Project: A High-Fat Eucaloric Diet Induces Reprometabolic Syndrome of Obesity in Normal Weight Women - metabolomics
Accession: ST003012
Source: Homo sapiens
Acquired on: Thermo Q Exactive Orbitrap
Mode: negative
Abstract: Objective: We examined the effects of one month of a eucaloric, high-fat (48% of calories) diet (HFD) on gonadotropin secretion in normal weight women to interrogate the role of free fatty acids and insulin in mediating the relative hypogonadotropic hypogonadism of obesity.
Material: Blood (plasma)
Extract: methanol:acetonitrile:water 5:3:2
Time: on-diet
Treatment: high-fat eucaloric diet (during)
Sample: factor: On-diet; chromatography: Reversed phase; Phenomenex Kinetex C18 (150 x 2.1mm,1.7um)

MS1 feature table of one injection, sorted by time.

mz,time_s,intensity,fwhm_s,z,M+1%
128.024,222,2.2e5,20,-,-
169.015,222,2.2e5,9,-,-
221.058,222,2.1e5,5,-,-
180.031,222,2.0e5,8,-,-
172.051,222,1.9e5,25,-,-
236.069,222,1.8e5,11,-,-
207.042,222,1.8e5,5,-,-
239.069,222,1.8e5,18,-,-
145.027,222,1.6e5,9,-,-
196.026,222,1.6e5,4,-,-
154.040,222,1.6e5,22,-,-
200.021,222,1.4e5,11,-,-
170.010,222,1.3e5,3,-,-
211.037,222,1.2e5,6,-,-
228.052,222,1.2e5,6,-,-
149.035,222,1.2e5,14,-,-
223.037,222,1.1e5,6,-,-
206.047,222,8.3e4,2,-,-
318.122,222,8.7e4,3,-,-
106.051,222,1.1e5,5,-,-
116.914,222,8.5e4,4,-,-
131.011,222,2.5e5,4,-,-
128.011,222,2.5e5,7,-,-
201.041,222,1.3e5,16,-,-
166.025,222,1.2e5,25,-,-
137.993,222,1.1e5,5,-,-
174.049,222,9.3e4,3,-,-
173.010,222,9.3e4,3,-,-
217.073,222,8.9e4,10,-,-
222.053,222,8.4e4,3,-,-
66.016,222,7.7e4,6,-,-
84.008,223,3.3e5,53,-,-
119.048,223,2.2e5,31,-,-
106.070,223,1.1e5,3,-,-
256.095,223,1.0e5,9,-,-
100.924,223,8.4e4,13,-,-
277.003,223,8.0e4,4,-,-
145.038,223,1.5e5,22,-,-
129.032,223,1.1e5,1,-,-
158.059,223,1.0e5,8,-,-
